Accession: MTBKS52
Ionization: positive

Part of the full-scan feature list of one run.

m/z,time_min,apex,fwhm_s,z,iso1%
165.989,13.02,2.1e1,11,-,-
394.350,13.02,1.1e1,4,-,-
407.337,13.02,1.1e1,5,-,-
137.966,13.06,1.5e1,6,-,-
130.965,13.06,1.3e1,8,-,-
243.886,13.06,2.9e1,12,-,-
144.985,13.07,1.0e1,8,-,-
141.988,13.08,3.2e1,7,-,-
178.996,13.08,1.2e1,4,-,-
113.016,13.09,3.1e1,36,-,-
341.269,13.09,2.0e1,8,-,-
101.070,13.09,1.6e1,8,-,-
130.011,13.09,7.6e0,4,-,-
169.979,13.09,6.1e0,5,-,-
153.961,13.10,1.2e1,9,-,-
101.505,13.10,1.0e1,4,-,-
114.013,13.10,9.1e0,9,-,-
401.273,13.10,7.1e0,5,-,-
115.966,13.11,3.3e1,40,-,-
245.881,13.12,1.4e1,4,-,-
313.909,13.13,1.5e1,15,-,-
140.958,13.14,1.2e1,4,-,-
526.438,13.15,1.0e1,3,-,-
113.967,13.16,3.1e1,16,-,-
140.994,13.17,3.5e1,8,-,-
101.010,13.19,1.1e1,5,-,-
130.965,13.20,7.1e0,5,-,-
110.521,13.20,6.0e0,6,-,-
141.955,13.21,2.4e1,6,-,-
178.997,13.21,8.1e0,4,-,-
241.888,13.22,2.1e1,5,-,-
100.011,13.23,1.8e1,17,-,-
245.880,13.23,1.6e1,3,-,-
149.023,13.23,8.1e0,6,-,-
408.376,13.23,7.4e0,3,-,-
243.891,13.23,3.8e1,5,-,-
128.952,13.23,1.3e1,7,-,-
144.978,13.23,1.2e1,6,-,-
188.974,13.23,9.7e0,4,-,-
113.963,13.24,3.1e1,9,-,-
158.001,13.24,1.0e1,5,-,-
338.348,13.24,6.1e0,5,-,-
140.993,13.25,3.9e1,4,-,-
165.985,13.26,1.5e1,4,-,-
385.284,13.26,1.0e1,3,-,-
110.019,13.27,3.1e1,29,-,-
158.960,13.28,2.9e1,5,-,-
178.986,13.28,1.1e1,4,-,-
184.988,13.28,4.9e1,8,-,-
158.004,13.29,1.0e1,9,-,-
366.370,13.30,4.3e1,12,-,-
142.994,13.30,2.1e1,6,-,-
140.997,13.32,4.2e1,18,-,-
115.964,13.32,2.6e1,4,-,-
166.987,13.32,6.1e0,5,-,-
141.958,13.33,3.4e1,5,-,-
165.987,13.33,2.1e1,5,-,-
337.275,13.34,2.8e1,7,-,-
244.887,13.34,8.1e0,6,-,-
284.915,13.34,1.2e1,5,-,-
487.359,13.34,1.1e1,6,-,-
531.393,13.34,8.1e0,4,-,-
156.986,13.35,1.4e1,5,-,-
158.963,13.37,2.8e1,5,-,-
223.990,13.38,2.1e1,8,-,-
482.397,13.38,1.0e1,3,-,-
159.964,13.38,7.1e0,4,-,-
154.971,13.39,1.6e1,6,-,-
429.312,13.39,9.1e0,6,-,-
291.252,13.39,6.1e0,4,-,-
101.513,13.39,1.1e1,3,-,-
182.966,13.40,3.0e1,4,-,-
100.013,13.40,1.6e1,4,-,-
128.947,13.40,1.1e1,8,-,-
178.992,13.41,9.1e0,4,-,-
113.016,13.42,3.5e1,20,-,-
117.964,13.42,1.5e1,4,-,-
335.267,13.42,8.1e0,6,-,-
124.963,13.42,7.1e0,6,-,-
145.955,13.43,2.3e1,11,-,-
140.950,13.44,1.2e1,6,-,-
614.479,13.44,7.1e0,5,-,-
165.990,13.45,2.0e1,7,-,-
526.420,13.45,7.1e0,3,-,-
186.972,13.45,3.6e1,4,-,-
113.963,13.45,2.7e1,6,-,-
158.004,13.46,1.1e1,5,-,-
115.963,13.47,2.9e1,4,-,-
161.982,13.47,6.1e0,5,-,-
223.990,13.48,2.4e1,5,-,-
142.994,13.48,2.1e1,6,-,-
165.986,13.48,1.7e1,7,-,-
443.328,13.48,1.7e1,4,-,-
137.965,13.49,1.9e1,7,-,-
100.008,13.49,1.4e1,3,-,-
385.293,13.50,6.8e0,5,-,-
201.974,13.50,6.1e0,4,-,-
158.959,13.50,2.7e1,4,-,-
256.918,13.50,1.1e1,6,-,-
111.116,13.51,9.1e0,4,-,-
